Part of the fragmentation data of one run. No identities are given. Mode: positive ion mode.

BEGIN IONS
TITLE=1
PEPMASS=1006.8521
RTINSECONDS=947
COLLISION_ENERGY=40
85.1017 19
88.1126 7
102.1281 100
END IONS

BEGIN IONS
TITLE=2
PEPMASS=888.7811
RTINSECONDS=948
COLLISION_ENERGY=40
67.0549 100
71.0863 29
74.0972 65
81.0704 77
88.1122 31
91.0547 37
95.0859 65
104.1075 26
109.1012 35
136.0617 30
184.0739 31
264.2685 34
276.1796 29
411.0298 31
576.2889 32
590.5155 43
591.5213 37
785.2317 33
END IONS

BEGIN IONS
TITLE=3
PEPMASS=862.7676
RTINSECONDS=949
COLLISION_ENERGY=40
60.0816 100
END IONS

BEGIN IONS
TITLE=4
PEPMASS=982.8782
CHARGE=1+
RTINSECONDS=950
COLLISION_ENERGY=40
85.1017 14
102.1281 100
END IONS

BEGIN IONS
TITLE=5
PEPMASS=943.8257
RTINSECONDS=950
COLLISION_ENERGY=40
88.1126 100
89.1157 9
END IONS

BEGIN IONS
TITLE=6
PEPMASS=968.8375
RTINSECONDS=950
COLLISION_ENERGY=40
88.1126 100
END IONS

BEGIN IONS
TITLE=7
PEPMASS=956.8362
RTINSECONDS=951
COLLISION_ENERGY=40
74.0971 8
85.1017 15
102.1281 100
END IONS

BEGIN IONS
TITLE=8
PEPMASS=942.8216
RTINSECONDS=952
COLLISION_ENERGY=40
88.1126 100
END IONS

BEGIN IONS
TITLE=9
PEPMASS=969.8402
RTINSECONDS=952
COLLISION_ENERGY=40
88.1126 100
89.1158 8
END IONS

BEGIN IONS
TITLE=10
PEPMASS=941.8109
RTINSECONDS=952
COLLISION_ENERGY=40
82.0658 55
104.9558 48
158.1045 48
215.8964 55
264.2677 74
265.2725 100
327.9160 53
331.3345 58
404.1058 56
603.2091 62
725.7892 58
END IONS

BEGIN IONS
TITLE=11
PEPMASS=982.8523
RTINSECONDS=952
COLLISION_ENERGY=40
85.1017 14
102.1281 100
END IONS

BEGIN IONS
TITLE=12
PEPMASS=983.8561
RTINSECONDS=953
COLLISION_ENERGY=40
85.1017 15
102.1281 100
103.1312 11
END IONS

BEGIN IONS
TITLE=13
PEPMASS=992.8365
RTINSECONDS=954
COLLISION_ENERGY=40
88.1126 100
END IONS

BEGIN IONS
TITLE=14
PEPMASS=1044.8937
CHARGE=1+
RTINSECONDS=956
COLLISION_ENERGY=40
88.1126 100
END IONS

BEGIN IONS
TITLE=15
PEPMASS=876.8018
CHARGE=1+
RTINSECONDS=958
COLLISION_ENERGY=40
67.0550 79
69.0706 46
79.0549 48
81.0704 100
83.0862 46
88.1126 62
95.0859 75
102.1282 36
109.1013 35
184.0721 56
458.1346 32
524.6573 35
577.5114 80
578.5200 43
579.5262 65
603.5223 56
676.9335 31
682.4879 35
END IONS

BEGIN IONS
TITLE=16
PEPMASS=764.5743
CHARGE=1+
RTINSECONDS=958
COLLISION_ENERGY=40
60.0816 9
102.1280 100
END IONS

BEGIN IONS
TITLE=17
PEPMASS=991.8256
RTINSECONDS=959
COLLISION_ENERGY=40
79.0547 39
81.0705 47
88.1125 100
102.1281 83
148.9471 33
289.6989 36
461.3877 38
END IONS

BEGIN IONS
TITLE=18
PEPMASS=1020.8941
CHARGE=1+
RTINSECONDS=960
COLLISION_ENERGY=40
88.1126 100
END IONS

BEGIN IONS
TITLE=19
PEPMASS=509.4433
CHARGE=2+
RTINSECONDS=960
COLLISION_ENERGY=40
71.0862 6
81.0705 20
84.0813 13
85.0653 2
85.1017 4
88.1125 6
95.0859 7
96.5797 2
102.0917 35
123.1169 24
311.2936 47
312.2964 6
367.3101 3
368.3519 49
369.3541 4
509.4419 100
568.4564 12
707.5869 3
END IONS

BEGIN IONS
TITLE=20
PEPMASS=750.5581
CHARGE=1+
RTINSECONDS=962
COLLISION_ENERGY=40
88.1126 100
END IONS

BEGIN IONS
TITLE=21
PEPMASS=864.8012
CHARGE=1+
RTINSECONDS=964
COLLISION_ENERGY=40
60.0816 100
END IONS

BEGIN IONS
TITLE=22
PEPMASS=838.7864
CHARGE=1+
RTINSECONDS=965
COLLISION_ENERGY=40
59.0613 12
60.0816 100
END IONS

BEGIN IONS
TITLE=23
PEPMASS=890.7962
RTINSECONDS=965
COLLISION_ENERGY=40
67.0549 55
71.0862 100
74.0971 52
79.0548 49
81.0705 97
91.0548 46
95.0860 83
109.1015 49
311.2377 87
484.8763 50
591.5215 44
877.3337 52
END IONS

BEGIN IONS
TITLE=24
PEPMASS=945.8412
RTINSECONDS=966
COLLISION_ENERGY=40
88.1126 100
89.1158 9
END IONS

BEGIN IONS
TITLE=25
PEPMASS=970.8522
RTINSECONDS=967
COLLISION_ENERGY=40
88.1126 100
END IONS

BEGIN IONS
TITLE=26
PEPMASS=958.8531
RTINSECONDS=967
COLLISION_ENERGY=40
74.0971 5
85.1017 16
102.1281 100
END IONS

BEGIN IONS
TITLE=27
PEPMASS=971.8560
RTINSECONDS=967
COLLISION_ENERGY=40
88.1126 100
89.1157 9
END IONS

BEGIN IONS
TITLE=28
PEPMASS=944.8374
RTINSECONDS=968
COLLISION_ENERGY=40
88.1126 100
END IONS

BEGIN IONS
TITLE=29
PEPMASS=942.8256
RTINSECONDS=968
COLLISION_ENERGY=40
69.0709 50
74.0972 80
75.9877 61
79.0549 52
86.0970 67
88.1126 100
95.0858 66
256.0349 58
264.2691 94
441.2094 60
END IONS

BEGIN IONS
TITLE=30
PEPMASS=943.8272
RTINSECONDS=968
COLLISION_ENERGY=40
67.0552 52
74.0969 55
81.0703 77
85.9572 62
88.1125 100
92.0490 50
95.0859 75
169.9179 61
173.0974 57
458.2216 63
558.9205 63
END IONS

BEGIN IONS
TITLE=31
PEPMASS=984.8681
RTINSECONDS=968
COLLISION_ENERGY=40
85.1017 16
102.1281 100
END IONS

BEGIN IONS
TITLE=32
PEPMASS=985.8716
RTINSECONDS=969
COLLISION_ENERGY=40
85.1017 16
102.1281 100
103.1312 10
END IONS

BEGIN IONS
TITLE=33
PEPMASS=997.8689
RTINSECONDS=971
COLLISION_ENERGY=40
88.1126 100
89.1158 10
END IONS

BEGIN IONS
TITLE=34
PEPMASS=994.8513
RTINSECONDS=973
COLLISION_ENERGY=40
88.1126 100
END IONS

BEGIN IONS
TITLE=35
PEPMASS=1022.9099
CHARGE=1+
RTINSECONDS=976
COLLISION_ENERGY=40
88.1126 100
END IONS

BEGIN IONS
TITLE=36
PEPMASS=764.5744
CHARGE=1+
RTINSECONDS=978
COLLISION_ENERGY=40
60.0816 8
102.1281 100
END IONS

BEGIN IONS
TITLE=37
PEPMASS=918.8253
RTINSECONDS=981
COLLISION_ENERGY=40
67.0550 80
71.0862 97
79.0546 35
81.0705 100
85.1018 85
88.1125 59
91.0546 74
93.0702 33
95.0861 59
105.0703 43
119.0856 47
131.0855 56
243.0724 31
311.2350 77
392.8476 39
589.5533 48
590.5576 86
618.5566 34
END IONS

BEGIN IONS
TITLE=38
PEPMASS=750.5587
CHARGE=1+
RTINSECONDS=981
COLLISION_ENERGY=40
88.1126 100
END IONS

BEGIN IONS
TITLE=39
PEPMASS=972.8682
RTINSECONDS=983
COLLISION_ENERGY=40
88.1126 100
END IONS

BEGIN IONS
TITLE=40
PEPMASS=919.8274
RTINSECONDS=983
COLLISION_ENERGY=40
81.0705 80
96.0442 70
166.0453 71
357.1397 83
375.1349 76
540.3585 83
683.8474 100
740.7958 100
783.4622 88
END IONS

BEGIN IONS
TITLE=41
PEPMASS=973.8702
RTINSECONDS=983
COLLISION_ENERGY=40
88.1126 100
89.1157 9
END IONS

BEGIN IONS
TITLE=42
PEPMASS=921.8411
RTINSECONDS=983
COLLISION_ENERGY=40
88.1126 100
89.1158 9
END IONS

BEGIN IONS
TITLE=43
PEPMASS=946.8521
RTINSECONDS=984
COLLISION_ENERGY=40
88.1126 100
END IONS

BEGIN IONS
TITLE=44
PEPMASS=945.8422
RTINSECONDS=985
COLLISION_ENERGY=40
88.1123 100
230.9225 70
333.2393 59
382.1613 66
END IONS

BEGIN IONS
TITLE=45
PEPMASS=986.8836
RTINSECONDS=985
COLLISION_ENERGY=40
85.1017 18
102.1281 100
END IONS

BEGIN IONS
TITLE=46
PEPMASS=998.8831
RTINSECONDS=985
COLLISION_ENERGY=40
88.1125 100
END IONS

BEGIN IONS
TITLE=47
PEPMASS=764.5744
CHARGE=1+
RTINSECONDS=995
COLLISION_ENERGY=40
60.0816 9
102.1280 100
END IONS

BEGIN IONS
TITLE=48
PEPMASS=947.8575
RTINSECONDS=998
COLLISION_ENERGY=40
67.0548 100
69.0706 47
71.0861 82
79.0548 39
81.0706 68
88.1124 59
91.0548 63
93.0701 47
95.0858 52
109.9470 34
119.0851 39
131.0852 52
133.1019 34
145.1011 36
203.0824 31
311.2381 46
573.4979 36
672.7951 38
END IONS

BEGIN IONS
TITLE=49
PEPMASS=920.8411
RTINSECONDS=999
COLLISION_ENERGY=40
67.0550 81
71.9286 72
79.0548 86
81.9706 82
88.1126 100
127.0383 79
245.9645 95
343.2766 88
END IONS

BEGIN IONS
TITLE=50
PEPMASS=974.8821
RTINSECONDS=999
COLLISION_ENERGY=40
88.1126 100
END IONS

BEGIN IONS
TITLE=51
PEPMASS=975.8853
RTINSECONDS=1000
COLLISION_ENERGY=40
88.1126 100
89.1157 9
END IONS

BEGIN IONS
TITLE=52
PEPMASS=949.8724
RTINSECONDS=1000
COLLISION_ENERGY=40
88.1126 100
89.1158 9
END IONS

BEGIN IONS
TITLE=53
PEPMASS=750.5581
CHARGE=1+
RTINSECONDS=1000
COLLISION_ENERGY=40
88.1126 100
END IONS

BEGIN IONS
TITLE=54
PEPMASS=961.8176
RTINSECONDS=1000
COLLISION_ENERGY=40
67.0549 4
74.0971 100
75.1003 7
81.0702 5
961.8129 59
END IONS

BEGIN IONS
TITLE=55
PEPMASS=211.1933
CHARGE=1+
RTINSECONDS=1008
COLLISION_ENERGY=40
88.1126 100
END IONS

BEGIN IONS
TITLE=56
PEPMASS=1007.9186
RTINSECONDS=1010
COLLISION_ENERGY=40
88.1128 100
120.6906 58
164.3727 55
170.5235 54
181.7348 49
END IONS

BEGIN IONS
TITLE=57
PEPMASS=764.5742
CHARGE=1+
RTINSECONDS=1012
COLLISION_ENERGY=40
60.0816 9
102.1281 100
END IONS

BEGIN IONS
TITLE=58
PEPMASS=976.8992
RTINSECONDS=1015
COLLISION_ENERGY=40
88.1126 100
END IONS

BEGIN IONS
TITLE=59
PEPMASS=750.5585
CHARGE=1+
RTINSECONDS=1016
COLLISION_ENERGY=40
88.1125 100
END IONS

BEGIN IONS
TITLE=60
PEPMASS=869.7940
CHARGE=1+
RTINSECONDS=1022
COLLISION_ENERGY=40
88.1126 10
102.1282 8
209.9519 8
227.8309 10
609.5099 9
869.7877 100
END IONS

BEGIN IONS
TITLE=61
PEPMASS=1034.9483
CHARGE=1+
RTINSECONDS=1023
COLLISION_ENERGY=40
81.2151 25
85.7524 26
88.1127 100
96.5797 56
101.2363 27
102.1281 42
168.4813 33
174.5014 27
250.7475 29
END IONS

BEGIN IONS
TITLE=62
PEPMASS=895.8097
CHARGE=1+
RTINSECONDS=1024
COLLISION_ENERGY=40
71.0864 4
88.1128 4
102.1280 5
125.8419 3
338.3108 4
895.8029 100
END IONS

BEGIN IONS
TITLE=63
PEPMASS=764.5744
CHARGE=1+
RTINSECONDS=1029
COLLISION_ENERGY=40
60.0816 8
102.1281 100
END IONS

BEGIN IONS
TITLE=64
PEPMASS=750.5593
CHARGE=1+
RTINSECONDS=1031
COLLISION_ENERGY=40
88.1126 100
END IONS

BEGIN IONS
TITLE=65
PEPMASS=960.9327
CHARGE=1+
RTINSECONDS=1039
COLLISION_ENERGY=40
68.9341 80
68.9372 60
77.8744 40
81.0704 61
88.1125 77
102.1282 100
297.0375 46
322.9541 47
631.2657 61
822.0844 49
END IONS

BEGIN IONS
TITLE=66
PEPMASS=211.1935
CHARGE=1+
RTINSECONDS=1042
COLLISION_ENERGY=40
88.1126 100
END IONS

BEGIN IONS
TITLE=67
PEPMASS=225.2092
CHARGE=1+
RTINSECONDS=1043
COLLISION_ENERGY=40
60.0816 7
88.1126 23
102.1281 100
END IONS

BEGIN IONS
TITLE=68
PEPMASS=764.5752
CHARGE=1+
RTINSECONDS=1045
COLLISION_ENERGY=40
60.0817 8
102.1281 100
END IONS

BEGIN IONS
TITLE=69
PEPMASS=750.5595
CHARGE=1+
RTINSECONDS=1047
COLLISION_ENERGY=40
88.1126 100
END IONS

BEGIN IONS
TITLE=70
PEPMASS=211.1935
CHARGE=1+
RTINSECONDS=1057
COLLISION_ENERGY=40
88.1126 100
END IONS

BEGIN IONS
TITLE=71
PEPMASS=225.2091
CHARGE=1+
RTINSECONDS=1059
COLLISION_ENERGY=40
60.0816 7
88.1126 19
102.1280 100
END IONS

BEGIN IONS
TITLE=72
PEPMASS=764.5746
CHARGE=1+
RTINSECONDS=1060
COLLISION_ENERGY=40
60.0816 9
102.1280 100
END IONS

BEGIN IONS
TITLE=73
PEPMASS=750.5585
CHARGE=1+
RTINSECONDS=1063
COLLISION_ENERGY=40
88.1126 100
END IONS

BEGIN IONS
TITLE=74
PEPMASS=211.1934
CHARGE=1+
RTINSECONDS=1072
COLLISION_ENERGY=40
88.1125 100
END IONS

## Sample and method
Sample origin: Mus musculus
MS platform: Thermo Q Exactive Plus Orbitrap
Treatment: sham surgery (control)
Method: positive ion mode, reversed phase C18
Material: heart
Time: 2 weeks post-surgery
Genotype: Fgf21 floxed control (wild type)
Run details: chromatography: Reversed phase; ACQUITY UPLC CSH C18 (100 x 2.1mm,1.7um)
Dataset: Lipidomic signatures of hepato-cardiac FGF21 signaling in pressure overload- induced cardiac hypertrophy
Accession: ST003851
